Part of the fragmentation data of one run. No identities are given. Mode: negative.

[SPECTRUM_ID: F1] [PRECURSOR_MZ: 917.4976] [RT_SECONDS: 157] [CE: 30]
m/z: 917.505 height: 999
m/z: 881.500 height: 18
m/z: 633.347 height: 26

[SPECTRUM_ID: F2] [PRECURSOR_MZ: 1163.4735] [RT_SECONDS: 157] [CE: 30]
m/z: 1163.487 height: 999
m/z: 555.284 height: 781

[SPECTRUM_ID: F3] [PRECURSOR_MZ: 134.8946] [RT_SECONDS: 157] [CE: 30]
m/z: 134.896 height: 129
m/z: 108.040 height: 999
m/z: 107.036 height: 152
m/z: 99.926 height: 315
m/z: 93.029 height: 285
m/z: 92.027 height: 103
m/z: 66.017 height: 123
m/z: 65.016 height: 99
m/z: 64.006 height: 33

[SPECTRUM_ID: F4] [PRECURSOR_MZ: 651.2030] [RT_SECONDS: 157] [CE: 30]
m/z: 643.170 height: 97
m/z: 643.142 height: 41
m/z: 615.230 height: 999
m/z: 613.233 height: 483
m/z: 607.186 height: 104
m/z: 563.200 height: 31
m/z: 531.171 height: 170
m/z: 358.987 height: 92
m/z: 356.987 height: 75

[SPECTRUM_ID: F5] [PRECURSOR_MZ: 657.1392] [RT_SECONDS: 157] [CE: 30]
m/z: 657.141 height: 999
m/z: 639.172 height: 202
m/z: 621.157 height: 93
m/z: 613.219 height: 106
m/z: 577.241 height: 103
m/z: 577.157 height: 77
m/z: 562.154 height: 76
m/z: 546.176 height: 100
m/z: 545.139 height: 75
m/z: 146.872 height: 39

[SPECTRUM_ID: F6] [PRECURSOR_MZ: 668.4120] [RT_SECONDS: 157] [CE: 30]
m/z: 608.186 height: 405
m/z: 576.154 height: 32
m/z: 564.185 height: 49
m/z: 532.173 height: 999
m/z: 531.184 height: 39
m/z: 531.163 height: 32

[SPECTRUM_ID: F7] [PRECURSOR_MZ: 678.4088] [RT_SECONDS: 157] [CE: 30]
m/z: 642.164 height: 164
m/z: 642.142 height: 191
m/z: 628.421 height: 999
m/z: 619.126 height: 107
m/z: 608.185 height: 80
m/z: 566.126 height: 115
m/z: 562.194 height: 102
m/z: 532.166 height: 174
m/z: 409.310 height: 272
m/z: 236.122 height: 83

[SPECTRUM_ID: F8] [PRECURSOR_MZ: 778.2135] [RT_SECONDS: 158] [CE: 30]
m/z: 643.163 height: 999
m/z: 607.189 height: 95
m/z: 531.163 height: 35

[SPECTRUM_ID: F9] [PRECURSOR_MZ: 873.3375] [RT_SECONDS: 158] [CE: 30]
m/z: 873.339 height: 315
m/z: 799.549 height: 32
m/z: 643.168 height: 95
m/z: 643.145 height: 57
m/z: 607.234 height: 46
m/z: 265.145 height: 999

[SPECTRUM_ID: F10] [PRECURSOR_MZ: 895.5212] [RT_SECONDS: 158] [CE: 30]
m/z: 895.526 height: 999
m/z: 821.604 height: 31
m/z: 265.157 height: 26
m/z: 251.215 height: 26

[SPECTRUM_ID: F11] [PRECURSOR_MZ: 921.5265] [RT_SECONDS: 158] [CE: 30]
m/z: 921.533 height: 999
m/z: 885.572 height: 10
m/z: 885.539 height: 7
m/z: 397.139 height: 5
m/z: 379.117 height: 6

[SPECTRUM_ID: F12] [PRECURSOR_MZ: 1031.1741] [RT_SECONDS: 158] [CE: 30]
m/z: 1031.177 height: 128
m/z: 971.534 height: 38
m/z: 921.538 height: 615
m/z: 422.978 height: 999

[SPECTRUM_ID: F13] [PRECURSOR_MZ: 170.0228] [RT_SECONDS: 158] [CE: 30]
m/z: 134.049 height: 999
m/z: 107.038 height: 196
m/z: 92.027 height: 37

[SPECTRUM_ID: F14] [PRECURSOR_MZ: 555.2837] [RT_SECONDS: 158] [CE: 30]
m/z: 555.287 height: 999
m/z: 225.008 height: 11

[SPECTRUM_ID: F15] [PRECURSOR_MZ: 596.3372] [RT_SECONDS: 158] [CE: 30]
m/z: 555.290 height: 999
m/z: 546.340 height: 426
m/z: 501.294 height: 40
m/z: 327.234 height: 370
m/z: 283.244 height: 119
m/z: 236.114 height: 34
m/z: 218.103 height: 83

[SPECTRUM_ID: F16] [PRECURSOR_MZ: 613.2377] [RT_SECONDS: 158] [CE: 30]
m/z: 613.234 height: 425
m/z: 555.282 height: 999
m/z: 375.006 height: 42
m/z: 356.988 height: 243

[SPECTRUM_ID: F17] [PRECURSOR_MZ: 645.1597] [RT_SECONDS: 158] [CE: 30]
m/z: 645.162 height: 999
m/z: 609.188 height: 316
m/z: 607.186 height: 374
m/z: 565.197 height: 58
m/z: 563.195 height: 61
m/z: 535.201 height: 24
m/z: 533.171 height: 467
m/z: 532.170 height: 22
m/z: 531.169 height: 614
m/z: 505.179 height: 28

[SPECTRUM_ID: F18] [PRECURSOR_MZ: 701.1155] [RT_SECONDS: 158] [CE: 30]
m/z: 701.120 height: 337
m/z: 665.143 height: 186
m/z: 645.158 height: 999
m/z: 609.189 height: 386
m/z: 607.177 height: 296
m/z: 565.214 height: 166
m/z: 549.189 height: 90
m/z: 533.173 height: 344
m/z: 531.174 height: 443
m/z: 92.928 height: 264

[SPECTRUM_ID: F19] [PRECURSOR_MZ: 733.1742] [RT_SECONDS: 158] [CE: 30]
m/z: 646.144 height: 69
m/z: 635.193 height: 31
m/z: 124.991 height: 999
m/z: 122.974 height: 45

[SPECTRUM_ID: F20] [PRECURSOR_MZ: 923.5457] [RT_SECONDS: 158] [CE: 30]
m/z: 923.554 height: 999
m/z: 920.645 height: 8
m/z: 887.597 height: 6
m/z: 887.566 height: 16
m/z: 885.545 height: 6
m/z: 633.350 height: 8

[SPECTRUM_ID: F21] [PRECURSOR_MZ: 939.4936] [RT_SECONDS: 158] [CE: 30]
m/z: 939.493 height: 999
m/z: 923.604 height: 11
m/z: 923.559 height: 63
m/z: 923.515 height: 9
m/z: 903.526 height: 36
m/z: 673.363 height: 12
m/z: 275.199 height: 8

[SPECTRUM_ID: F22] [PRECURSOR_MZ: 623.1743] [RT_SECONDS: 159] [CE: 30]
m/z: 621.207 height: 270
m/z: 579.200 height: 999
m/z: 547.163 height: 422
m/z: 520.169 height: 247
m/z: 357.000 height: 273

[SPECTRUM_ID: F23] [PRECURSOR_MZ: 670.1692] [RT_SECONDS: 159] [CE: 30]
m/z: 623.190 height: 38
m/z: 618.427 height: 44
m/z: 610.190 height: 327
m/z: 566.204 height: 79
m/z: 534.171 height: 999
m/z: 533.185 height: 41
m/z: 533.165 height: 126
m/z: 532.177 height: 79
m/z: 531.165 height: 62
m/z: 61.988 height: 158

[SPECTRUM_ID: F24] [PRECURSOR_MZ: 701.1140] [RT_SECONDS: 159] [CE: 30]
m/z: 701.105 height: 718
m/z: 665.139 height: 157
m/z: 665.113 height: 210
m/z: 651.407 height: 173
m/z: 641.142 height: 172
m/z: 625.109 height: 441
m/z: 607.123 height: 384
m/z: 563.142 height: 145
m/z: 531.164 height: 219
m/z: 92.928 height: 999

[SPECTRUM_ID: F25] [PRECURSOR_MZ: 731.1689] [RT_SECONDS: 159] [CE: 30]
m/z: 613.251 height: 83
m/z: 611.185 height: 247
m/z: 122.978 height: 999

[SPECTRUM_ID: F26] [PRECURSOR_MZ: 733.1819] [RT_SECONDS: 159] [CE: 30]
m/z: 733.179 height: 80
m/z: 124.992 height: 999

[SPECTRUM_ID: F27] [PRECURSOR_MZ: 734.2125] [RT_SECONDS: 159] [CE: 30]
m/z: 124.992 height: 999

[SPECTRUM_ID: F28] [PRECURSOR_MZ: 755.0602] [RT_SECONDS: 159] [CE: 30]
m/z: 717.429 height: 164
m/z: 146.865 height: 999
m/z: 144.872 height: 478

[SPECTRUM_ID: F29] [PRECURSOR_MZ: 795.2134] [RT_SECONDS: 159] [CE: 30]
m/z: 187.026 height: 999
m/z: 99.009 height: 215

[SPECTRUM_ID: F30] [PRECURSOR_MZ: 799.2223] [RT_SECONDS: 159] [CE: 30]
m/z: 763.074 height: 544
m/z: 737.216 height: 999
m/z: 707.206 height: 350
m/z: 703.111 height: 139
m/z: 129.019 height: 388

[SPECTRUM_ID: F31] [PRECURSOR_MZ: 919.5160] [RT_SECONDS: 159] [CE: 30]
m/z: 919.527 height: 999
m/z: 883.540 height: 24

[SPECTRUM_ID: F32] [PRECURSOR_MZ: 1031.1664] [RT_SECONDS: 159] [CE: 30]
m/z: 919.536 height: 181
m/z: 919.511 height: 33
m/z: 422.978 height: 999

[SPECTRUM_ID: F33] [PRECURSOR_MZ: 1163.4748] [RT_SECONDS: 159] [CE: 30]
m/z: 1163.487 height: 999
m/z: 555.287 height: 831

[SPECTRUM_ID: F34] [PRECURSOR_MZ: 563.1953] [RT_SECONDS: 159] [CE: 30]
m/z: 531.155 height: 999

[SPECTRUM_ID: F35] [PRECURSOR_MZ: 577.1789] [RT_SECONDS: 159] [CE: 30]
m/z: 550.313 height: 597
m/z: 541.244 height: 85
m/z: 541.212 height: 824
m/z: 462.288 height: 234
m/z: 304.986 height: 999
m/z: 302.989 height: 806
m/z: 284.979 height: 537
m/z: 267.015 height: 59
m/z: 253.092 height: 58
m/z: 228.950 height: 137

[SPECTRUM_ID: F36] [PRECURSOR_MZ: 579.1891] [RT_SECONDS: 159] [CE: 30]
m/z: 543.258 height: 222
m/z: 543.216 height: 333
m/z: 541.218 height: 333
m/z: 305.007 height: 125
m/z: 304.984 height: 999
m/z: 286.985 height: 202
m/z: 267.009 height: 156
m/z: 253.080 height: 152
m/z: 212.945 height: 261
m/z: 141.063 height: 113

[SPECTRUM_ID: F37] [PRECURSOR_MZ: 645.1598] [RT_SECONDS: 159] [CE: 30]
m/z: 645.162 height: 999
m/z: 609.188 height: 298
m/z: 607.187 height: 378
m/z: 565.195 height: 54
m/z: 563.196 height: 62
m/z: 533.172 height: 443
m/z: 532.174 height: 20
m/z: 531.170 height: 567
m/z: 505.182 height: 21
m/z: 503.173 height: 22

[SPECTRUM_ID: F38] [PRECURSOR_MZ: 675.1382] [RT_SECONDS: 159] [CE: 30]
m/z: 675.138 height: 759
m/z: 645.189 height: 167
m/z: 645.159 height: 999
m/z: 639.166 height: 614
m/z: 609.184 height: 132
m/z: 607.688 height: 102
m/z: 607.210 height: 274
m/z: 607.177 height: 244
m/z: 533.175 height: 580
m/z: 531.167 height: 658

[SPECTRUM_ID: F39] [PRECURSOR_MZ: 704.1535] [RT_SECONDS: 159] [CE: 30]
m/z: 704.157 height: 999
m/z: 668.166 height: 102
m/z: 668.148 height: 205
m/z: 668.126 height: 205
m/z: 639.159 height: 601
m/z: 534.185 height: 275
m/z: 524.268 height: 272
m/z: 95.976 height: 272
m/z: 94.924 height: 425
m/z: 92.925 height: 76

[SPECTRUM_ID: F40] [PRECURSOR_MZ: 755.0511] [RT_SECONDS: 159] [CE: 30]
m/z: 717.452 height: 552
m/z: 717.435 height: 368
m/z: 146.867 height: 999
m/z: 144.870 height: 331
m/z: 130.892 height: 236

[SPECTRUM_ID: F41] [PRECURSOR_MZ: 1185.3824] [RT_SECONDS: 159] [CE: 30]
m/z: 1185.381 height: 119
m/z: 1149.410 height: 999
m/z: 1147.410 height: 235
m/z: 1113.415 height: 347

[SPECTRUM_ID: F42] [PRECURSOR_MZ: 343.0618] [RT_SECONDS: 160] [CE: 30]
m/z: 287.078 height: 832
m/z: 211.065 height: 999
m/z: 201.031 height: 627
m/z: 161.045 height: 374
m/z: 143.036 height: 764
m/z: 115.042 height: 527
m/z: 97.026 height: 290
m/z: 81.035 height: 265
m/z: 59.014 height: 453

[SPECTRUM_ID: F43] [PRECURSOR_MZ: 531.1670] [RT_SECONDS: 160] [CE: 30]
m/z: 531.161 height: 999
m/z: 527.269 height: 29
m/z: 527.250 height: 205
m/z: 495.237 height: 113
m/z: 481.315 height: 684
m/z: 480.303 height: 56
m/z: 480.281 height: 56
m/z: 256.237 height: 377
m/z: 255.236 height: 244

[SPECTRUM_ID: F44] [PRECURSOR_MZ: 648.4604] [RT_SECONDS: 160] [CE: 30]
m/z: 648.458 height: 999
m/z: 646.396 height: 93
m/z: 610.193 height: 640
m/z: 566.187 height: 100
m/z: 538.191 height: 81
m/z: 534.173 height: 796
m/z: 534.154 height: 354
m/z: 506.169 height: 54
m/z: 464.306 height: 115
m/z: 201.148 height: 212

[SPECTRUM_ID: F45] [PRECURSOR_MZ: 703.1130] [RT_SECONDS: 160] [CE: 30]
m/z: 667.163 height: 299
m/z: 667.119 height: 299
m/z: 665.196 height: 298
m/z: 665.183 height: 497
m/z: 627.084 height: 724
m/z: 609.143 height: 999
m/z: 591.120 height: 562
m/z: 534.167 height: 356
m/z: 94.925 height: 488
m/z: 92.925 height: 223

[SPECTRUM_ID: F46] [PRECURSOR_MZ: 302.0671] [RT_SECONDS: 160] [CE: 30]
m/z: 140.978 height: 128
m/z: 140.965 height: 256
m/z: 134.047 height: 999
m/z: 70.943 height: 182
m/z: 59.015 height: 166

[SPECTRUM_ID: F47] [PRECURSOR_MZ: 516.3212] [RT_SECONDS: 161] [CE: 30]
m/z: 466.335 height: 999
m/z: 248.977 height: 43
m/z: 195.978 height: 40
m/z: 193.978 height: 37

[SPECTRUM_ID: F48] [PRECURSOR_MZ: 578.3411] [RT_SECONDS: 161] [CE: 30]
m/z: 542.342 height: 348
m/z: 542.229 height: 348
m/z: 540.234 height: 261
m/z: 466.337 height: 242
m/z: 466.311 height: 404
m/z: 436.280 height: 898
m/z: 305.979 height: 261
m/z: 304.991 height: 326
m/z: 303.994 height: 847
m/z: 141.055 height: 999

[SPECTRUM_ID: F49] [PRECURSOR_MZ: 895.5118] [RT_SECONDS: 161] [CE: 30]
m/z: 895.525 height: 999
m/z: 859.551 height: 48
m/z: 845.590 height: 96
m/z: 546.338 height: 13
m/z: 327.227 height: 30

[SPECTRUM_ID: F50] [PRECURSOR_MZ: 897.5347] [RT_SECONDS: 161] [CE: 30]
m/z: 897.539 height: 999
m/z: 861.556 height: 17
m/z: 847.531 height: 5
m/z: 651.357 height: 10
m/z: 625.342 height: 6
m/z: 379.129 height: 7
m/z: 253.219 height: 7

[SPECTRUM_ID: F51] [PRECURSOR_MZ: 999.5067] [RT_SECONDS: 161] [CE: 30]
m/z: 999.511 height: 999
m/z: 945.542 height: 28
m/z: 945.518 height: 26
m/z: 897.597 height: 15
m/z: 897.531 height: 79
m/z: 687.317 height: 10
m/z: 397.136 height: 27
m/z: 395.878 height: 10
m/z: 297.189 height: 16
m/z: 289.176 height: 8

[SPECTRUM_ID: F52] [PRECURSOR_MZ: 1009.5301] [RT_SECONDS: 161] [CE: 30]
m/z: 1009.532 height: 999
m/z: 999.510 height: 29
m/z: 973.552 height: 22
m/z: 697.349 height: 9
m/z: 415.120 height: 8
m/z: 317.225 height: 9

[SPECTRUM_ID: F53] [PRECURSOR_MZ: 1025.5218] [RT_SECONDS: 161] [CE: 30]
m/z: 1025.532 height: 999
m/z: 1009.525 height: 11
m/z: 971.562 height: 25
m/z: 971.529 height: 22
m/z: 713.344 height: 8
m/z: 673.342 height: 10
m/z: 415.147 height: 12
m/z: 397.135 height: 25
m/z: 315.196 height: 20
m/z: 297.185 height: 12

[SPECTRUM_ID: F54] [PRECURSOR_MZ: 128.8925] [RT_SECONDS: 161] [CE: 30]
m/z: 128.895 height: 999

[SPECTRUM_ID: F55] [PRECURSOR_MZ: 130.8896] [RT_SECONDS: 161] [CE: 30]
m/z: 130.888 height: 999

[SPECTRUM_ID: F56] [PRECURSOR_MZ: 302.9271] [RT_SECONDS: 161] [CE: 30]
m/z: 96.958 height: 999

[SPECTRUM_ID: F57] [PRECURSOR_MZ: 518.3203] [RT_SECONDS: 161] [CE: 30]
m/z: 468.336 height: 151
m/z: 466.329 height: 999
m/z: 248.982 height: 47
m/z: 195.985 height: 98
m/z: 193.977 height: 42
m/z: 142.972 height: 39

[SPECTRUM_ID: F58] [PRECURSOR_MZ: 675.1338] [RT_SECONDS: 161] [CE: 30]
m/z: 675.129 height: 953
m/z: 639.179 height: 143
m/z: 639.155 height: 999
m/z: 637.173 height: 428
m/z: 563.126 height: 201

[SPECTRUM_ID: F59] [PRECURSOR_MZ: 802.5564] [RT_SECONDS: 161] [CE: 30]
m/z: 802.565 height: 919
m/z: 784.572 height: 142
m/z: 784.549 height: 202
m/z: 752.645 height: 40
m/z: 752.561 height: 999
m/z: 750.552 height: 79
m/z: 650.139 height: 61

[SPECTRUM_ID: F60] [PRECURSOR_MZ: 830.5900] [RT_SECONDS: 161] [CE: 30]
m/z: 830.598 height: 999
m/z: 812.644 height: 14
m/z: 812.590 height: 325
m/z: 812.538 height: 23
m/z: 802.560 height: 41
m/z: 780.594 height: 262
m/z: 778.592 height: 18
m/z: 365.271 height: 18
m/z: 347.259 height: 18

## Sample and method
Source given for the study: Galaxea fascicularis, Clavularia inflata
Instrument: ABI Sciex 6600 TripleTOF
Sample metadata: treatment: heat stress (33 °C); material: whole coral holobiont; time: 72 h; method: HILIC, negative mode; chromatography: HILIC; ACQUITY UPLC BEH Amide (100 x 2.1mm,1.7um)
Title: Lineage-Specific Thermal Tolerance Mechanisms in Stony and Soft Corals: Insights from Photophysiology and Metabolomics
